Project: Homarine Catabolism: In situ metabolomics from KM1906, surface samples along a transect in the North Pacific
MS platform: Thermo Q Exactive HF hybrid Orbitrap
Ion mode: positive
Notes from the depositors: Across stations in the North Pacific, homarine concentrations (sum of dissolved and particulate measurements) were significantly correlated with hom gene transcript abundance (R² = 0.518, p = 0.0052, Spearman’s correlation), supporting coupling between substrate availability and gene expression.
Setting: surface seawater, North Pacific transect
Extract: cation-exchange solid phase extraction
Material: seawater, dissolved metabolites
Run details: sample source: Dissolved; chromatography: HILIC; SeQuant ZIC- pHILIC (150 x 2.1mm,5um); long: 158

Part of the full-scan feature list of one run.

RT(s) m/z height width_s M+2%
3 72.045 1.6e5 5 -
4 214.090 2.4e8 4 5
4 231.116 3.1e7 3 4
4 158.027 1.5e7 4 5
4 141.000 5.9e6 4 4
4 95.050 5.8e6 4 -
4 212.074 2.5e6 4 -
4 61.040 1.4e6 6 -
4 60.045 1.4e6 3 -
4 119.069 1.3e6 3 -
4 228.069 1.1e6 6 -
4 77.039 9.9e5 4 -
4 102.092 9.8e5 4 -
4 100.076 9.1e5 17 -
4 74.061 7.1e5 4 -
4 210.058 6.4e5 4 -
4 230.085 4.4e5 6 -
4 91.042 2.7e5 6 -
4 170.027 2.2e5 5 -
4 226.054 1.5e5 5 -
4 227.375 1.2e5 8 -
4 167.107 9.8e4 7 -
4 122.060 9.5e4 6 -
5 96.081 7.1e7 3 -
5 88.076 4.5e7 3 -
5 72.081 3.6e7 4 -
5 132.102 2.7e7 3 -
5 116.107 2.3e7 3 -
5 114.092 2.1e7 3 -
5 112.076 1.9e7 3 -
5 98.097 1.3e7 3 -
5 70.066 9.3e6 3 -
5 100.113 7.0e6 3 -
5 130.086 6.7e6 3 -
5 131.118 3.1e6 3 -
5 86.061 2.9e6 4 -
5 94.066 2.1e6 3 -
5 85.077 2.0e6 3 -
5 90.092 1.4e6 3 -
5 144.138 1.2e6 3 -
5 80.050 1.2e6 4 -
5 86.097 5.1e5 3 -
5 260.151 4.5e5 4 -
5 84.081 3.8e5 4 -
5 227.377 3.5e5 8 -
5 109.077 2.5e5 4 -
5 101.071 2.3e5 3 -
5 102.055 2.0e5 4 -
5 113.071 1.8e5 4 -
5 99.056 1.7e5 5 -
5 391.284 1.7e5 1315 -
5 128.144 1.5e5 4 -
6 74.097 6.4e7 4 -
6 167.154 1.0e6 3 -
6 89.108 7.3e5 6 -
6 139.018 2.8e5 4 -
6 62.982 2.3e5 5 -
7 128.954 1.2e6 5 -
8 144.928 9.0e4 4 -
9 369.135 1.4e5 20 -
10 324.077 3.1e5 22 -
10 383.400 2.4e5 22 -
10 257.153 1.1e5 30 -
10 93.022 1.1e5 26 -
10 363.088 1.1e5 9 -
11 92.037 4.5e5 4 -
11 125.071 1.4e5 8 -
11 285.201 8.6e4 31 -
13 339.265 3.8e5 88 -
14 341.104 9.1e5 86 -
14 284.197 4.2e5 85 -
14 269.035 3.6e5 86 -
14 194.085 3.5e5 74 -
14 297.050 1.8e5 86 -
14 520.356 1.8e5 23 -
20 88.113 1.4e5 104 -
21 296.046 4.3e6 87 -
21 131.118 5.1e5 72 -
21 128.954 3.2e5 76 -
30 119.069 1.2e5 10 -
31 286.117 1.0e5 81 -
35 125.071 1.7e5 8 -
43 125.071 2.0e5 15 -
43 98.097 1.9e5 36 -
43 95.025 1.3e5 147 -
45 112.062 1.3e5 18 -
54 125.071 1.9e5 6 -
55 130.159 2.0e5 395 -
55 144.982 1.1e5 58 -
57 81.045 9.1e4 315 -
59 125.071 1.9e5 7 -
69 92.037 6.9e5 91 -
75 62.983 9.0e4 32 -
80 98.097 1.5e5 36 -
84 141.114 7.8e4 33 -
85 125.071 1.9e5 23 -
86 335.011 1.1e5 6 -
86 708.512 9.9e4 8 -
86 548.504 7.9e4 7 -
87 560.471 2.5e6 7 6
87 532.440 2.5e6 7 5
87 515.413 3.8e5 7 6
87 647.460 2.4e5 8 10
91 415.212 6.0e5 12 5
92 460.270 1.0e6 9 5
93 432.239 8.9e5 11 5
94 159.065 1.8e5 8 -
94 264.145 9.5e4 7 -
97 236.113 5.1e5 9 -
98 259.148 1.5e6 15 -
99 163.076 4.8e5 10 -
99 183.078 2.2e5 7 -
99 158.154 2.1e5 9 -
99 284.186 1.9e5 10 -
99 272.970 1.5e5 50 -
99 191.164 8.7e4 8 -
99 202.144 8.2e4 9 -
99 239.128 4.0e5 10 -
99 119.069 2.5e5 34 -
99 367.094 2.0e5 11 -
99 112.062 1.7e5 18 -
99 101.060 1.4e5 13 -
99 95.050 1.2e5 33 -
99 98.985 1.1e5 10 -
99 165.091 8.8e4 9 -
100 75.100 2.2e5 78 -
100 188.128 8.2e4 8 -
101 199.181 1.0e6 10 -
101 217.107 4.4e5 8 -
101 207.159 3.7e5 7 -
101 224.186 2.5e5 7 -
101 234.134 1.8e5 8 -
101 173.081 9.6e4 8 -
101 153.091 9.2e4 17 -
101 181.122 8.6e4 16 -
101 171.102 8.3e4 8 -
102 251.185 3.4e5 8 -
102 169.086 1.9e5 7 -
102 273.127 1.2e5 10 -
102 262.165 8.4e4 8 -
103 163.133 1.2e7 7 -
103 180.160 3.7e6 7 -
103 149.060 1.3e6 8 -
103 107.071 1.1e6 7 7
103 211.097 6.2e5 8 -
103 89.060 4.5e5 7 -
103 105.034 3.1e5 8 -
103 130.086 2.7e5 8 -
103 256.155 2.0e5 9 -
103 144.138 1.8e5 8 -
103 83.086 1.1e5 6 -
103 91.055 1.1e5 51 -
103 101.097 9.3e4 8 -
103 95.086 9.0e4 29 -
103 97.065 8.3e4 13 -
104 208.191 3.8e5 7 -
104 228.123 1.4e5 8 -
104 169.122 1.2e5 10 -
105 230.085 8.8e4 9 -
106 92.037 8.0e5 235 -
106 204.102 3.3e5 8 -
106 275.143 1.5e5 8 -
106 213.160 1.1e5 10 -
106 191.128 9.8e4 8 -
106 212.074 9.6e4 17 -
106 208.155 9.5e4 7 -
107 171.149 5.5e6 8 -
107 198.185 1.4e6 11 -
107 149.117 3.3e5 7 17
107 234.077 2.7e5 117 -
107 180.102 2.7e5 11 -
107 73.066 2.4e5 8 -
107 183.102 1.8e5 8 -
107 246.170 1.5e5 9 -
107 155.107 1.0e5 14 -
107 130.123 9.0e4 8 -
108 196.170 3.2e6 10 -
108 225.196 1.6e5 17 -
108 109.102 1.1e5 19 -
108 179.128 9.2e4 7 -
108 274.201 7.8e4 12 -
110 194.154 3.5e5 10 -
110 156.138 1.7e5 11 -
111 184.170 1.9e7 10 1
111 341.104 6.0e5 310 -
111 193.144 5.8e5 7 -
111 388.254 1.7e5 8 -
111 238.201 1.4e5 6 -
111 229.191 1.2e5 7 -
111 229.228 1.2e5 9 -
111 117.091 9.2e4 10 -
111 179.064 8.3e4 8 -
112 296.046 3.1e6 355 -
112 210.170 3.5e5 6 -
112 142.123 3.3e5 15 -
112 152.128 1.0e5 7 -
112 139.112 8.4e4 14 -
112 135.102 7.0e5 5 6
113 165.113 1.8e5 16 -
113 182.139 1.1e5 6 -
